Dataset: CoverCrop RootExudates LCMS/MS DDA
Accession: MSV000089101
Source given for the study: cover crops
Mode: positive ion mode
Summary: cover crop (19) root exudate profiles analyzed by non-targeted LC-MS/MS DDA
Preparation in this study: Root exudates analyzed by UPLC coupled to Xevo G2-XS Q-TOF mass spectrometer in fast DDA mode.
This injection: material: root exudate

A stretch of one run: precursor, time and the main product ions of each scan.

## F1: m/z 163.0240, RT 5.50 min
vs (over 50%):
137.040
s (20 to 50%):
113.039; 161.038
m (5 to 20%):
89.038; 111.021; 123.010

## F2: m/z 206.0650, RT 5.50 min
vs (over 50%):
204.082; 191.074
m (5 to 20%):
166.065; 165.066; 192.073; 178.075; 178.085
w (up to 5%):
179.075; 164.059; 180.080; 179.093; 121.027; 165.049; 167.070; 190.066; 149.019; 167.080; 151.032; 140.049; 192.088; 164.047; 166.081

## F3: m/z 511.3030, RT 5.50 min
vs (over 50%):
133.087; 89.059
s (20 to 50%):
102.066; 124.080; 177.120; 155.096; 177.110
m (5 to 20%):
199.122; 146.100; 80.057; 146.091; 73.029; 173.079; 265.173
w (up to 5%):
146.069; 159.098; 476.375; 128.069; 134.088; 494.217; 404.201; 326.248

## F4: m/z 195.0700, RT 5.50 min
vs (over 50%):
168.078; 180.082; 167.073; 193.084
s (20 to 50%):
168.087; 167.083; 181.090
m (5 to 20%):
153.069; 166.075; 165.070; 166.066; 152.067; 181.097; 152.054; 193.096; 169.078; 166.058; 71.944; 139.056
w (up to 5%):
179.091; 72.936; 180.104

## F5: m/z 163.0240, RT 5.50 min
vs (over 50%):
137.039; 113.041; 161.041; 123.011

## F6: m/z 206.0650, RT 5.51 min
vs (over 50%):
204.081; 191.073
m (5 to 20%):
165.061; 149.026; 166.066; 192.080; 178.078; 121.025
w (up to 5%):
164.059; 180.084; 140.051; 151.059; 151.051; 126.051; 178.067; 178.085; 167.077; 189.058; 166.081; 93.070; 152.070; 180.077

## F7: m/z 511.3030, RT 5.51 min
vs (over 50%):
133.085; 89.061
s (20 to 50%):
177.113; 102.065; 124.080; 133.093
m (5 to 20%):
80.053; 146.098; 155.095; 221.138; 146.088; 87.043; 199.122; 155.104
w (up to 5%):
111.075; 175.096; 131.076; 131.066; 117.091; 87.053; 168.109; 366.775

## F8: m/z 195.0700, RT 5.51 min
vs (over 50%):
168.078; 167.074; 193.085; 180.079
s (20 to 50%):
193.095
m (5 to 20%):
166.064; 168.090; 179.073; 152.062; 166.074; 113.974; 181.095; 181.086; 165.073; 153.080
w (up to 5%):
113.957; 151.059; 72.939; 176.068; 112.964; 127.048; 154.065

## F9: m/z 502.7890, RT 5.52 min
vs (over 50%):
133.087
s (20 to 50%):
89.062; 80.053
m (5 to 20%):
102.067; 89.055; 177.120; 124.081; 272.176; 475.236; 463.234; 114.095; 150.064
w (up to 5%):
454.254; 73.027; 155.096; 449.324; 210.171; 80.061; 177.106; 321.026; 463.350; 389.081

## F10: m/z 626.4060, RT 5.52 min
vs (over 50%):
608.415; 609.418; 298.212
s (20 to 50%):
216.136; 399.258; 513.343; 381.249
m (5 to 20%):
329.212; 494.334; 495.350; 382.250; 286.181; 296.201; 227.183; 115.086; 598.439; 412.308; 311.210; 411.298; 383.315; 383.299; 400.265

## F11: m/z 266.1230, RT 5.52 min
vs (over 50%):
210.096; 219.130
s (20 to 50%):
175.124; 133.103; 195.106; 223.092; 264.143; 192.090; 249.065; 249.092
m (5 to 20%):
185.012; 234.129; 197.096; 211.080; 179.100; 235.132; 251.135; 199.153; 219.083; 206.115; 125.063; 207.097

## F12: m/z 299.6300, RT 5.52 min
vs (over 50%):
258.184
s (20 to 50%):
187.154; 95.084; 154.079; 157.102; 258.196; 189.053; 147.127; 131.089; 93.069; 159.086; 103.059; 143.089; 259.755; 252.153
m (5 to 20%):
211.118; 107.091; 169.101; 242.202; 131.082; 213.103; 145.100

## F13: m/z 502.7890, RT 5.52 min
vs (over 50%):
133.087
s (20 to 50%):
89.061; 124.082; 102.065; 463.240
m (5 to 20%):
177.114; 155.094; 80.052; 485.173; 87.044; 146.095; 114.091; 196.171; 80.057; 475.246; 439.365; 131.071; 175.102; 446.852; 483.319; 485.315; 309.260

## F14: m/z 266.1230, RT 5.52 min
vs (over 50%):
266.123; 211.111; 235.137; 117.034; 211.088; 129.034; 207.105
s (20 to 50%):
197.083; 205.092; 101.956; 233.122; 223.104; 161.100; 207.119; 249.052; 163.118; 211.080; 208.088; 251.107; 140.127; 193.087; 234.201

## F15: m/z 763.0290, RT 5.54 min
vs (over 50%):
763.035
m (5 to 20%):
754.530; 755.038
w (up to 5%):
754.031; 691.013; 698.487; 698.007; 754.007; 454.338; 699.509; 578.403; 690.992; 643.463; 690.509; 634.454; 512.378; 554.515; 700.023; 341.234; 417.143; 464.824; 353.224

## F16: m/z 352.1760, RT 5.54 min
vs (over 50%):
270.148; 271.160
s (20 to 50%):
311.121; 139.082; 211.142; 252.152; 189.054; 109.074; 208.894; 278.167; 200.162; 196.098; 221.063; 252.140; 224.136; 203.143; 246.075
m (5 to 20%):
277.091; 94.066; 299.183; 110.104; 249.107

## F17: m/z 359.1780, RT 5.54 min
vs (over 50%):
285.150; 267.142; 249.127; 269.118
s (20 to 50%):
251.156; 195.118; 341.145; 218.106; 199.120; 235.150; 205.084; 241.124; 131.089; 331.930; 185.117; 331.091; 239.192; 255.100; 267.173; 269.161; 109.097; 222.142

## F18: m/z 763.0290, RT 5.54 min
vs (over 50%):
763.038
m (5 to 20%):
754.530
w (up to 5%):
755.025; 754.023; 754.559; 634.457; 577.914; 244.212; 690.504; 641.439; 355.218; 470.383; 640.966; 633.953; 745.304; 557.719; 719.514; 756.042; 698.996; 561.895; 341.248; 347.145

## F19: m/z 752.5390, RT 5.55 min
vs (over 50%):
752.548
m (5 to 20%):
744.045; 743.537
w (up to 5%):
743.567; 566.926; 744.539; 679.992; 568.464; 478.285; 744.565; 680.510; 688.506; 618.529; 407.130; 735.414; 622.977; 289.157; 632.474; 629.965; 654.057; 736.426; 618.833

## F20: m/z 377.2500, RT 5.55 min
vs (over 50%):
297.207
s (20 to 50%):
342.249; 296.195
m (5 to 20%):
298.204; 279.193; 359.267; 147.082; 271.168; 114.088; 360.246; 278.191; 296.210; 243.176; 201.091; 145.064; 360.263; 298.216; 213.196; 111.084; 210.148; 319.187; 119.090

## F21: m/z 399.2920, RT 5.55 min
vs (over 50%):
175.002; 149.022
s (20 to 50%):
149.031; 381.065; 252.199; 121.029
m (5 to 20%):
269.229; 359.233; 233.040; 233.057; 87.054; 176.004; 205.085; 319.199; 364.305; 326.123; 381.318; 176.016; 131.110; 150.032; 229.184; 292.138

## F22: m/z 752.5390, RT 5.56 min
vs (over 50%):
744.030; 680.007
s (20 to 50%):
743.532; 434.375; 687.002; 688.021; 540.825; 744.544; 737.446; 228.157; 340.291
m (5 to 20%):
453.340; 420.747; 680.495; 743.554; 734.517; 485.346; 662.853; 454.316; 623.465; 436.346; 510.870

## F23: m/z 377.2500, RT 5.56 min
vs (over 50%):
297.205
m (5 to 20%):
296.208; 296.194; 337.176; 360.246; 114.091; 298.209; 207.067; 121.068; 189.096; 279.196
w (up to 5%):
361.276; 177.091; 342.237; 298.230; 360.277; 171.083; 309.275; 178.091; 181.038; 129.072; 377.250

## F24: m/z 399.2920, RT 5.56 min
vs (over 50%):
149.024; 175.001
s (20 to 50%):
175.013; 233.045; 121.027
m (5 to 20%):
381.054; 382.084; 252.197; 100.114; 218.097; 381.071; 100.077; 323.112; 359.198; 95.057; 363.301; 205.086; 359.215; 381.309; 151.028; 357.171; 382.066

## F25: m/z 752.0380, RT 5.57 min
vs (over 50%):
743.531; 744.033; 743.052; 103.040; 622.976; 687.510; 744.523; 743.022
s (20 to 50%):
680.504; 686.987; 336.219; 630.461; 744.060; 133.090; 228.168; 544.350; 687.492; 623.468; 388.101; 680.014; 390.189; 468.304

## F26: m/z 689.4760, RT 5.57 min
vs (over 50%):
680.490; 679.979
s (20 to 50%):
467.340; 639.965; 454.337; 560.356; 623.451; 680.980; 616.956; 680.996; 327.175; 631.999; 649.000; 566.912
m (5 to 20%):
196.133; 325.147; 275.154; 371.018; 668.465; 228.175; 211.147; 508.892

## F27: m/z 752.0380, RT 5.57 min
vs (over 50%):
752.049
m (5 to 20%):
743.535
w (up to 5%):
623.472; 624.998; 735.418; 743.556; 743.041; 663.274; 743.020; 744.025; 744.049; 454.332; 623.448; 680.499; 687.489; 358.229; 210.148; 680.010; 506.374; 416.187; 103.036; 470.382

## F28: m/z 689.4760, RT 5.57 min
vs (over 50%):
680.484
s (20 to 50%):
680.528; 681.502; 313.177; 666.805; 618.457; 607.450; 543.103; 324.263; 567.941
m (5 to 20%):
607.946; 558.417; 671.490; 671.987; 574.394; 205.094; 359.188; 639.957; 674.139; 667.971; 623.962; 679.995

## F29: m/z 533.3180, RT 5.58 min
vs (over 50%):
133.086
s (20 to 50%):
89.060; 102.067; 177.115
m (5 to 20%):
199.123; 177.106; 124.082; 155.095; 155.105; 177.122; 80.055
w (up to 5%):
131.068; 134.085; 178.117; 221.135; 146.093; 114.094; 124.075; 309.217; 451.040; 502.293; 73.035

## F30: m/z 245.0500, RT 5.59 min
vs (over 50%):
203.071
s (20 to 50%):
175.079
m (5 to 20%):
204.076; 129.069; 129.076; 184.094; 147.130
w (up to 5%):
128.065; 117.074; 127.063; 91.056; 157.066; 121.074; 157.096; 119.095; 128.056; 161.062; 143.061; 199.120; 131.094; 228.066; 176.085
